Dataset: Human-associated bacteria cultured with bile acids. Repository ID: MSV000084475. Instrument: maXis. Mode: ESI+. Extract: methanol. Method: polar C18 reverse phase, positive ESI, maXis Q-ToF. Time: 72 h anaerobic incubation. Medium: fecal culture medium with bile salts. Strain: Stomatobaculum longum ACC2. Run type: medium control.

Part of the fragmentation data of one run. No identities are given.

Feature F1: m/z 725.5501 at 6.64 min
{90.9770, 0.13}; {131.0858, 0.12}; {146.9802, 0.27}; {158.9627, 0.12}; {184.0709, 0.16}; {185.0691, 0.12}; {211.2124, 0.11}; {252.8756, 0.22}; {320.8717, 0.20}; {388.8485, 0.10}; {456.2079, 0.12}; {542.4907, 0.92}; {543.4901, 0.13}; {545.5182, 0.25}; {587.2554, 0.11}; {666.4868, 1.00}; {667.4836, 0.48}; {703.8096, 0.10}

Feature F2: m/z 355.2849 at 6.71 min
{83.0867, 0.06}; {91.0541, 0.07}; {95.0864, 0.07}; {103.0201, 0.10}; {109.1016, 0.06}; {113.0424, 0.07}; {135.0039, 0.06}; {184.0760, 0.15}; {203.0176, 0.08}; {209.0836, 0.06}; {221.0710, 0.11}; {235.1673, 0.06}; {243.2243, 0.08}; {248.1494, 0.07}; {249.1837, 0.06}; {278.2262, 0.06}; {328.0817, 0.11}; {355.2845, 1.00}

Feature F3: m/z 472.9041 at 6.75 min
{132.9845, 0.13}; {192.1555, 0.10}; {200.9508, 1.00}; {203.0273, 0.11}; {213.0587, 0.05}; {223.0962, 0.08}; {252.8839, 0.11}; {263.0335, 0.11}; {271.0523, 0.08}; {300.0922, 0.08}; {335.2155, 0.06}; {385.4680, 0.10}; {427.1464, 0.07}; {470.7202, 0.05}; {471.3101, 0.06}

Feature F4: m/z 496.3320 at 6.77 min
{81.0737, 0.08}; {90.9773, 1.00}; {95.0817, 0.09}; {158.9651, 0.88}; {174.0790, 0.08}; {179.0658, 0.08}; {184.0813, 0.11}; {184.8878, 0.17}; {196.8970, 0.08}; {224.8787, 0.09}; {226.8814, 0.18}; {226.9545, 0.77}; {252.8780, 0.09}; {264.9243, 0.08}; {272.9147, 0.08}; {294.8723, 0.08}; {493.3270, 0.09}; {496.3258, 0.65}

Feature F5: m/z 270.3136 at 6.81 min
{102.1313, 0.11}; {137.0465, 0.08}; {184.2057, 0.09}; {186.2236, 0.37}; {187.2279, 0.06}; {198.0952, 0.12}; {214.0898, 0.10}; {216.0412, 0.09}; {242.1361, 0.09}; {254.2459, 0.09}; {255.2044, 0.06}; {270.3142, 1.00}

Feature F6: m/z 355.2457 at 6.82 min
{91.0573, 0.27}; {95.0142, 0.32}; {101.0410, 0.36}; {103.0365, 0.37}; {109.0997, 0.34}; {111.1160, 0.38}; {121.1021, 0.47}; {131.0515, 0.35}; {135.1150, 0.30}; {145.1012, 0.31}; {147.0812, 0.27}; {175.1002, 0.44}; {215.1830, 0.30}; {218.9438, 0.39}; {264.2599, 0.30}; {316.0139, 0.28}; {321.2595, 0.32}; {355.2492, 1.00}

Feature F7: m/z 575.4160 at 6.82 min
{80.9475, 0.07}; {107.9662, 0.07}; {147.1161, 0.05}; {200.9539, 0.09}; {264.2655, 0.05}; {292.9595, 0.05}; {303.3020, 0.07}; {326.8132, 0.05}; {346.7947, 0.05}; {394.2233, 0.04}; {395.0181, 0.07}; {437.1917, 0.05}; {491.3696, 0.06}; {515.3441, 0.06}; {530.0637, 0.05}; {560.2993, 0.08}; {573.4374, 0.05}; {575.4107, 1.00}

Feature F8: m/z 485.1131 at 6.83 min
{88.0779, 0.06}; {119.0862, 0.06}; {120.0893, 0.06}; {128.9539, 0.05}; {142.9549, 0.06}; {143.0739, 0.08}; {175.0770, 0.10}; {200.2020, 0.07}; {255.0630, 0.06}; {256.2594, 0.05}; {283.2576, 0.05}; {284.2728, 0.08}; {331.1290, 0.05}; {437.2626, 0.26}; {438.2428, 0.08}; {453.2906, 0.12}; {482.1469, 0.06}; {485.1070, 1.00}

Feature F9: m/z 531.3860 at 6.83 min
{90.9763, 0.20}; {135.1179, 0.09}; {142.9429, 0.06}; {158.9643, 0.18}; {161.1298, 0.06}; {190.9302, 0.07}; {200.9582, 0.05}; {226.8785, 0.06}; {246.1319, 0.05}; {283.2596, 0.14}; {314.1835, 0.08}; {322.1893, 0.06}; {389.3069, 0.07}; {399.0424, 0.06}; {429.2239, 0.06}; {479.2574, 0.06}; {496.8220, 0.07}; {531.3854, 1.00}

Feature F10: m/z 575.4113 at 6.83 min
{104.9961, 0.07}; {134.0196, 0.05}; {137.0180, 0.08}; {174.9507, 0.05}; {200.9610, 0.06}; {226.9462, 0.09}; {238.0888, 0.06}; {335.1903, 0.07}; {353.1704, 0.11}; {387.1575, 0.08}; {392.8594, 0.06}; {526.0410, 0.09}; {557.4272, 0.05}; {558.5035, 0.06}; {559.1191, 0.06}; {560.3929, 0.08}; {573.5365, 0.09}; {575.4156, 1.00}

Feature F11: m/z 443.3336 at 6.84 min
{106.9500, 0.05}; {118.0843, 0.05}; {128.9569, 0.13}; {149.0453, 0.06}; {182.8924, 0.04}; {211.0587, 0.06}; {217.0871, 0.05}; {221.1373, 0.05}; {229.0806, 0.05}; {256.2672, 0.05}; {273.2534, 0.05}; {284.8446, 0.03}; {378.2383, 0.03}; {423.2608, 0.04}; {443.3344, 1.00}

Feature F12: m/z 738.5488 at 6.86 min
{128.9547, 0.07}; {184.0734, 1.00}; {185.0763, 0.11}; {200.9514, 0.09}; {226.9491, 0.07}; {228.1769, 0.05}; {289.2524, 0.05}; {294.8615, 0.05}; {296.2525, 0.05}; {395.8184, 0.05}; {502.2801, 0.05}; {540.8176, 0.06}; {566.8887, 0.05}; {673.5046, 0.05}; {674.4888, 0.05}; {691.5086, 0.05}; {736.5060, 0.06}; {738.5482, 1.00}

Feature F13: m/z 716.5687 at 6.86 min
{174.9227, 0.12}; {174.9543, 0.12}; {184.0748, 1.00}; {200.9523, 0.30}; {226.9531, 0.24}; {242.9373, 0.11}; {252.2717, 0.24}; {264.2697, 1.00}; {265.2604, 0.18}; {272.2614, 0.13}; {282.2758, 0.45}; {283.2739, 0.16}; {309.3007, 0.12}; {310.9280, 0.47}; {378.9121, 0.18}; {518.4938, 0.23}; {520.5141, 0.12}; {577.5342, 0.13}

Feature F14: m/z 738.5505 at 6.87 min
{90.9742, 0.04}; {124.9987, 0.07}; {128.9526, 0.06}; {184.0743, 1.00}; {185.0734, 0.16}; {200.9521, 0.12}; {264.9227, 0.05}; {362.9352, 0.05}; {491.2996, 0.04}; {496.3438, 0.05}; {512.3189, 0.04}; {556.5067, 0.05}; {674.5182, 0.06}; {682.4774, 0.06}; {691.5080, 0.05}; {692.5310, 0.07}; {735.4890, 0.14}; {738.5490, 0.80}

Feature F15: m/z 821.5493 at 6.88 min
{104.1058, 0.05}; {147.0040, 0.04}; {158.9620, 0.05}; {184.0728, 1.00}; {185.0772, 0.18}; {310.9288, 0.04}; {488.8727, 0.03}; {514.2362, 0.04}; {545.2115, 0.03}; {642.5856, 0.04}; {643.5704, 0.04}; {649.1911, 0.03}; {757.5482, 0.05}; {766.5867, 0.03}; {782.9790, 0.03}; {817.6904, 0.06}; {818.6728, 0.05}; {821.5583, 0.24}

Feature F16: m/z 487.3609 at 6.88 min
{136.1513, 0.12}; {137.0591, 0.14}; {184.8900, 0.11}; {200.9534, 0.08}; {215.0172, 0.08}; {219.0213, 0.11}; {226.9530, 0.10}; {228.2374, 0.08}; {256.2636, 0.08}; {282.8112, 0.09}; {319.1365, 0.09}; {438.2786, 0.15}; {449.2723, 0.17}; {460.2318, 0.09}; {484.4743, 0.12}; {485.3338, 0.10}; {485.3611, 0.18}; {487.3641, 1.00}

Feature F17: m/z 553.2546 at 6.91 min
{84.0648, 0.04}; {165.1669, 0.04}; {194.0838, 0.05}; {216.9210, 0.09}; {238.9270, 0.04}; {264.2651, 0.09}; {298.3443, 0.05}; {349.8999, 0.04}; {437.2500, 0.10}; {438.8661, 0.04}; {492.2357, 0.04}; {517.3170, 0.04}; {550.3528, 0.04}; {550.6282, 0.54}; {551.3400, 0.04}; {551.3666, 0.04}; {551.6362, 0.26}; {553.2574, 1.00}

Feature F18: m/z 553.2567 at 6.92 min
{80.9516, 0.02}; {111.1154, 0.02}; {159.0833, 0.02}; {223.0727, 0.03}; {237.1096, 0.02}; {241.1130, 0.03}; {253.2663, 0.02}; {284.8202, 0.04}; {298.3470, 0.03}; {315.1220, 0.02}; {320.8668, 0.02}; {357.1558, 0.02}; {419.1758, 0.06}; {437.2636, 0.05}; {550.6267, 0.24}; {551.3281, 0.02}; {551.6301, 0.21}; {553.2569, 1.00}

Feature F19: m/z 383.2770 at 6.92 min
{82.0645, 0.09}; {184.8893, 0.10}; {200.8657, 0.06}; {224.8826, 0.09}; {244.9836, 0.08}; {293.0739, 0.09}; {325.1700, 0.08}; {381.1731, 0.10}; {381.2314, 0.08}; {383.2771, 1.00}

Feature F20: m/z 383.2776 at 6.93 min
{112.9589, 0.08}; {121.0979, 0.07}; {140.9579, 0.07}; {184.0758, 0.05}; {184.8886, 0.09}; {185.0772, 0.08}; {248.0605, 0.11}; {251.1291, 0.10}; {313.1752, 0.07}; {315.1966, 0.10}; {320.2694, 0.08}; {323.1420, 0.09}; {368.2204, 0.06}; {380.3363, 0.08}; {383.2811, 1.00}

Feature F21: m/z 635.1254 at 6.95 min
{85.1015, 0.07}; {90.9758, 0.17}; {124.0508, 0.07}; {158.9642, 0.42}; {200.9551, 0.09}; {226.9517, 1.00}; {238.9507, 0.09}; {264.2643, 0.12}; {265.2743, 0.10}; {283.2687, 0.10}; {294.8663, 0.11}; {362.8526, 0.19}; {430.1651, 0.08}; {435.2687, 0.07}; {565.2077, 0.07}; {633.1430, 0.09}; {633.4507, 0.18}; {635.1298, 0.10}

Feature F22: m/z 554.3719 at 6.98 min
{109.0996, 0.09}; {158.9647, 0.09}; {169.0363, 0.07}; {184.9845, 0.07}; {214.0923, 0.07}; {216.9238, 0.09}; {285.0112, 0.15}; {285.1213, 0.06}; {286.3033, 0.11}; {295.1196, 0.11}; {386.1436, 0.08}; {406.3719, 0.15}; {437.2543, 0.16}; {485.1138, 0.07}; {505.2488, 0.16}; {551.6398, 0.63}; {552.6241, 0.07}; {554.3716, 1.00}

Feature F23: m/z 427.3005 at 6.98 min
{90.9768, 1.00}; {158.9652, 0.87}; {161.1334, 0.06}; {167.1004, 0.15}; {173.0710, 0.09}; {184.9015, 0.15}; {190.1257, 0.07}; {226.9539, 0.33}; {302.1404, 0.07}; {303.1378, 0.07}; {306.1369, 0.07}; {315.1198, 0.16}; {328.1316, 0.08}; {357.1538, 0.10}; {380.2451, 0.07}; {380.4126, 0.13}; {425.2875, 0.21}; {427.3016, 0.79}

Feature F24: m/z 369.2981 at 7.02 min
{88.0713, 0.06}; {102.0397, 0.08}; {184.8919, 0.21}; {186.8818, 0.07}; {217.0474, 0.10}; {233.9814, 0.05}; {237.1578, 0.09}; {260.0193, 0.08}; {282.1747, 0.08}; {285.2860, 0.10}; {307.1145, 0.07}; {330.1440, 0.09}; {369.2952, 1.00}

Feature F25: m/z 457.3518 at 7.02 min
{90.9760, 0.07}; {123.0386, 0.07}; {128.9493, 0.06}; {132.9825, 0.09}; {184.8868, 0.38}; {200.2061, 0.06}; {209.0821, 0.07}; {212.2237, 0.05}; {226.1795, 0.07}; {249.1385, 0.06}; {252.8754, 0.11}; {253.8775, 0.05}; {267.1176, 0.07}; {321.9875, 0.05}; {415.2708, 0.10}; {437.2429, 0.06}; {455.3284, 0.08}; {457.3477, 1.00}

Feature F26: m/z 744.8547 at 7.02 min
{90.9750, 0.06}; {109.1024, 0.06}; {137.1358, 0.05}; {158.9697, 0.04}; {184.0747, 0.20}; {200.9523, 1.00}; {226.9535, 0.18}; {268.9462, 0.07}; {310.9289, 0.04}; {336.8526, 0.04}; {336.9263, 0.48}; {404.9146, 0.07}; {472.9065, 0.05}; {603.5455, 0.07}; {605.5622, 0.05}; {668.4775, 0.07}; {709.9380, 0.04}; {711.8949, 0.06}
